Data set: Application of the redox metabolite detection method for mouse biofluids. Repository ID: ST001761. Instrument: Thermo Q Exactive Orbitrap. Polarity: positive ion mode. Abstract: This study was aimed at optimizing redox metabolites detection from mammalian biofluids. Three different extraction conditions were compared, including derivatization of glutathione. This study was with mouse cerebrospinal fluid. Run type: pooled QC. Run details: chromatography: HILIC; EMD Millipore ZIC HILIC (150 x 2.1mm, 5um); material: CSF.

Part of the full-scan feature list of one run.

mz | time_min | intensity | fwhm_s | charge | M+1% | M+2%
74.089 | 0.07 | 1.4e5 | 10 | - | - | -
74.096 | 0.12 | 1.1e8 | 13 | - | - | -
220.182 | 0.14 | 4.0e4 | 23 | - | - | -
113.107 | 0.24 | 1.3e6 | 21 | - | - | -
114.091 | 0.27 | 1.0e6 | 26 | - | - | -
99.055 | 0.27 | 4.9e4 | 50 | - | - | -
178.035 | 0.27 | 4.4e4 | 63 | - | - | -
143.118 | 0.27 | 4.2e4 | 81 | - | - | -
168.946 | 0.29 | 5.2e4 | 45 | - | - | -
846.752 | 0.32 | 4.8e4 | 136 | - | - | -
74.114 | 0.34 | 2.0e5 | 12 | - | - | -
74.093 | 0.34 | 1.6e5 | 5 | - | - | -
797.740 | 0.34 | 5.8e4 | 101 | - | - | -
274.910 | 0.34 | 4.1e4 | 15 | - | - | -
193.002 | 0.34 | 4.0e4 | 50 | - | - | -
740.674 | 0.37 | 4.3e4 | 139 | - | - | -
300.169 | 0.39 | 5.6e4 | 48 | - | - | -
370.431 | 0.39 | 4.2e4 | 322 | - | - | -
708.487 | 0.47 | 4.6e4 | 89 | - | - | -
74.096 | 0.49 | 6.3e7 | 9 | 1 | 6 | -
280.105 | 0.52 | 4.6e4 | 113 | - | - | -
339.180 | 0.52 | 4.4e4 | 127 | - | - | -
149.013 | 0.54 | 7.1e4 | 45 | - | - | -
74.096 | 0.57 | 6.9e7 | 11 | 1 | 4 | -
139.123 | 0.57 | 1.1e6 | 8 | - | - | -
577.413 | 0.57 | 5.3e4 | 17 | - | - | -
811.756 | 0.57 | 4.3e4 | 110 | - | - | -
769.709 | 0.62 | 4.4e4 | 21 | - | - | -
266.914 | 0.64 | 4.9e4 | 133 | - | - | -
139.123 | 0.69 | 1.0e6 | 20 | - | - | -
74.096 | 0.72 | 6.0e7 | 20 | - | - | -
766.689 | 0.72 | 4.2e4 | 74 | - | - | -
186.185 | 0.84 | 4.6e4 | 230 | - | - | -
314.147 | 0.89 | 4.4e4 | 175 | - | - | -
74.080 | 0.99 | 1.5e5 | 17 | - | - | -
74.096 | 1.09 | 5.0e7 | 12 | - | - | -
74.096 | 1.14 | 4.5e7 | 8 | - | - | -
130.159 | 1.14 | 3.9e6 | 33 | - | - | -
128.953 | 1.17 | 5.6e5 | 188 | - | - | -
168.946 | 1.17 | 4.5e4 | 83 | - | - | -
74.096 | 1.19 | 4.0e7 | 8 | 1 | 0 | -
782.721 | 1.27 | 4.4e4 | 101 | - | - | -
74.096 | 1.32 | 3.4e7 | 6 | 1 | 0 | -
580.322 | 1.34 | 6.3e4 | 200 | - | - | -
158.190 | 1.34 | 4.6e4 | 63 | - | - | -
74.096 | 1.37 | 3.9e7 | 21 | 1 | 0 | -
234.918 | 1.37 | 6.9e4 | 136 | - | - | -
173.119 | 1.37 | 4.0e4 | 18 | - | - | -
99.055 | 1.52 | 4.4e4 | 109 | - | - | -
74.096 | 1.62 | 3.0e7 | 8 | - | - | -
139.018 | 1.80 | 4.1e4 | 100 | - | - | -
74.096 | 1.82 | 3.0e7 | 11 | - | - | -
628.194 | 1.82 | 1.3e5 | 9 | 1 | 58 | 42
554.175 | 1.82 | 1.2e5 | 8 | 1 | 45 | -
702.212 | 1.82 | 9.8e4 | 9 | - | - | -
776.231 | 1.82 | 9.3e4 | 8 | 1 | 54 | 54
703.212 | 1.82 | 9.2e4 | 8 | 1 | 71 | -
538.163 | 1.82 | 9.2e4 | 38 | - | - | -
339.311 | 1.82 | 7.7e4 | 87 | - | - | -
238.199 | 1.82 | 6.2e4 | 77 | - | - | -
582.207 | 1.82 | 5.6e4 | 8 | - | - | -
851.250 | 1.82 | 5.3e4 | 6 | - | - | -
656.225 | 1.82 | 4.4e4 | 6 | - | - | -
533.387 | 1.82 | 4.4e4 | 94 | - | - | -
159.157 | 1.82 | 4.1e4 | 310 | - | - | -
371.101 | 1.85 | 1.3e5 | 11 | 1 | 33 | -
223.063 | 1.85 | 9.2e4 | 15 | - | - | -
297.082 | 1.85 | 7.4e4 | 12 | - | - | -
463.130 | 1.85 | 7.2e4 | 8 | - | - | -
489.357 | 1.85 | 7.1e4 | 17 | - | - | -
517.388 | 1.85 | 5.8e4 | 20 | - | - | -
508.188 | 1.85 | 5.7e4 | 8 | - | - | -
850.249 | 1.85 | 5.4e4 | 11 | - | - | -
445.119 | 1.85 | 5.3e4 | 14 | - | - | -
445.330 | 1.85 | 5.3e4 | 14 | - | - | -
852.249 | 1.85 | 4.9e4 | 6 | - | - | -
561.414 | 1.85 | 4.6e4 | 18 | - | - | -
536.165 | 1.87 | 3.5e5 | 26 | - | - | -
610.183 | 1.87 | 2.5e5 | 17 | 1 | 51 | 35
684.202 | 1.87 | 1.5e5 | 21 | - | - | -
431.384 | 1.87 | 9.5e4 | 51 | 1 | 26 | -
468.974 | 1.87 | 5.3e4 | 9 | - | - | -
459.415 | 1.87 | 4.6e4 | 54 | - | - | -
442.037 | 1.92 | 7.8e4 | 8 | - | - | -
556.441 | 1.92 | 5.0e4 | 97 | - | - | -
449.348 | 1.95 | 5.6e5 | 14 | 1 | 30 | -
393.286 | 1.95 | 3.8e5 | 14 | 1 | 23 | -
421.317 | 1.95 | 2.5e5 | 12 | 1 | 24 | -
376.259 | 1.95 | 1.4e5 | 12 | 1 | 21 | -
685.203 | 1.95 | 9.8e4 | 23 | 1 | 62 | 28
758.221 | 1.95 | 9.2e4 | 24 | 1 | 66 | 53
539.163 | 1.95 | 5.1e4 | 18 | - | - | -
454.959 | 1.95 | 4.9e4 | 6 | - | - | -
358.201 | 1.95 | 4.6e4 | 164 | - | - | -
74.096 | 1.97 | 2.5e7 | 8 | - | - | -
616.477 | 1.97 | 4.2e4 | 154 | - | - | -
74.096 | 2.02 | 2.3e7 | 8 | - | - | -
345.274 | 2.02 | 4.9e4 | 11 | - | - | -
825.772 | 2.05 | 4.4e4 | 65 | - | - | -
273.253 | 2.10 | 6.3e4 | 26 | - | - | -
853.801 | 2.10 | 5.4e4 | 45 | - | - | -
866.812 | 2.10 | 4.6e4 | 77 | - | - | -
219.122 | 2.12 | 4.2e4 | 8 | - | - | -
934.873 | 2.12 | 4.1e4 | 90 | - | - | -
449.293 | 2.12 | 4.1e4 | 206 | - | - | -
238.112 | 2.20 | 6.5e4 | 9 | - | - | -
74.096 | 2.22 | 2.9e7 | 14 | - | - | -
238.099 | 2.22 | 1.5e7 | 12 | 1 | 14 | 33
237.196 | 2.22 | 3.7e5 | 89 | - | - | -
125.015 | 2.22 | 2.5e5 | 15 | - | - | -
448.290 | 2.22 | 1.6e5 | 194 | - | - | -
211.180 | 2.22 | 1.4e5 | 89 | - | - | -
127.012 | 2.22 | 1.0e5 | 9 | - | - | -
179.062 | 2.22 | 1.0e5 | 14 | - | - | -
289.248 | 2.22 | 7.6e4 | 8 | - | - | -
239.096 | 2.22 | 7.2e4 | 12 | - | - | -
286.117 | 2.22 | 5.3e4 | 167 | - | - | -
432.280 | 2.22 | 5.2e4 | 11 | - | - | -
220.088 | 2.22 | 4.7e4 | 12 | - | - | -
207.057 | 2.25 | 3.3e5 | 15 | 1 | 14 | 31
226.180 | 2.25 | 1.5e5 | 12 | - | - | -
244.190 | 2.25 | 1.4e5 | 9 | - | - | -
907.848 | 2.25 | 4.8e4 | 130 | - | - | -
249.115 | 2.25 | 4.4e4 | 9 | - | - | -
343.295 | 2.27 | 1.3e5 | 14 | - | - | -
98.984 | 2.27 | 6.5e4 | 137 | - | - | -
224.083 | 2.30 | 2.0e6 | 12 | 1 | 12 | 31
254.094 | 2.32 | 2.0e5 | 20 | 1 | 17 | 34
388.254 | 2.35 | 7.7e4 | 9 | - | - | -
230.066 | 2.35 | 5.1e4 | 6 | - | - | -
74.101 | 2.35 | 4.7e4 | 32 | - | - | -
135.102 | 2.38 | 6.6e5 | 80 | - | - | -
344.228 | 2.38 | 1.1e5 | 11 | - | - | -
218.066 | 2.38 | 7.0e4 | 8 | - | - | -
372.259 | 2.38 | 4.1e4 | 8 | - | - | -
241.133 | 2.40 | 1.8e5 | 12 | 1 | 26 | -
74.096 | 2.43 | 2.0e7 | 21 | - | - | -
300.201 | 2.43 | 9.5e4 | 8 | - | - | -
328.233 | 2.43 | 5.7e4 | 9 | - | - | -
239.066 | 2.45 | 8.0e5 | 6 | 1 | 10 | -
192.159 | 2.45 | 7.1e5 | 8 | - | - | -
239.148 | 2.45 | 3.6e5 | 6 | - | - | -
284.206 | 2.45 | 1.4e5 | 6 | - | - | -
238.082 | 2.45 | 1.3e5 | 8 | - | - | -
235.099 | 2.45 | 1.0e5 | 11 | - | - | -
256.175 | 2.45 | 8.7e4 | 6 | - | - | -
339.264 | 2.45 | 7.8e4 | 157 | - | - | -
480.234 | 2.45 | 4.7e4 | 6 | - | - | -
284.196 | 2.48 | 3.0e5 | 74 | 1 | 14 | -
283.030 | 2.48 | 7.6e4 | 9 | - | - | -
195.123 | 2.55 | 4.5e5 | 26 | 1 | 9 | -
240.180 | 2.55 | 1.0e5 | 17 | - | - | -
240.078 | 2.58 | 1.2e6 | 15 | 1 | 14 | 29
221.110 | 2.63 | 8.1e5 | 17 | 1 | 12 | 6
141.066 | 2.63 | 4.5e4 | 15 | - | - | -
74.096 | 2.65 | 1.5e7 | 12 | - | - | -
308.952 | 2.65 | 6.9e4 | 56 | - | - | -
198.053 | 2.68 | 5.1e4 | 9 | - | - | -
130.159 | 2.70 | 1.4e6 | 15 | - | - | -
181.026 | 2.70 | 1.2e5 | 12 | - | - | -
167.081 | 2.70 | 1.2e5 | 14 | - | - | -
254.115 | 2.70 | 9.0e4 | 11 | - | - | -
226.084 | 2.70 | 4.2e4 | 6 | - | - | -
251.094 | 2.73 | 8.0e4 | 14 | - | - | -
257.076 | 2.80 | 4.8e4 | 14 | - | - | -
138.091 | 2.80 | 4.4e4 | 32 | - | - | -
268.960 | 2.83 | 1.5e5 | 57 | - | - | -
151.096 | 2.85 | 3.5e5 | 20 | 1 | 7 | -
127.050 | 2.85 | 2.6e5 | 14 | - | - | -
168.123 | 2.85 | 9.7e4 | 17 | - | - | -
837.771 | 2.88 | 4.6e4 | 62 | - | - | -
171.076 | 2.90 | 6.0e4 | 17 | - | - | -
170.045 | 2.90 | 5.3e4 | 14 | - | - | -
130.159 | 2.93 | 1.4e6 | 58 | - | - | -
74.096 | 2.95 | 1.6e7 | 12 | - | - | -
74.080 | 2.98 | 4.7e4 | 81 | - | - | -
169.122 | 3.03 | 4.2e4 | 161 | - | - | -
74.096 | 3.08 | 1.3e7 | 26 | - | - | -
144.982 | 3.08 | 3.6e5 | 298 | - | - | -
157.061 | 3.10 | 5.8e4 | 12 | - | - | -
102.055 | 3.13 | 4.5e4 | 18 | - | - | -
477.950 | 3.15 | 1.2e5 | 20 | - | - | -
155.081 | 3.15 | 7.8e4 | 17 | - | - | -
364.136 | 3.15 | 4.3e4 | 105 | - | - | -
253.191 | 3.18 | 7.9e4 | 17 | - | - | -
123.055 | 3.23 | 2.9e5 | 17 | 1 | 9 | -
223.117 | 3.28 | 5.1e4 | 15 | - | - | -
268.175 | 3.31 | 1.5e5 | 15 | - | - | -
153.066 | 3.31 | 8.5e4 | 17 | - | - | -
494.897 | 3.33 | 6.6e4 | 14 | - | - | -
114.091 | 3.36 | 6.6e5 | 61 | - | - | -
472.915 | 3.36 | 2.9e5 | 15 | 1 | 19 | 15
192.087 | 3.36 | 4.6e4 | 14 | - | - | -
922.839 | 3.36 | 4.2e4 | 9 | - | - | -
488.889 | 3.38 | 4.2e4 | 11 | - | - | -
740.674 | 3.38 | 4.1e4 | 85 | - | - | -
900.857 | 3.41 | 6.5e4 | 12 | - | - | -
445.978 | 3.46 | 3.8e6 | 19 | 1 | 17 | 12
878.876 | 3.46 | 8.8e4 | 12 | - | - | -
171.185 | 3.46 | 4.8e4 | 48 | - | - | -
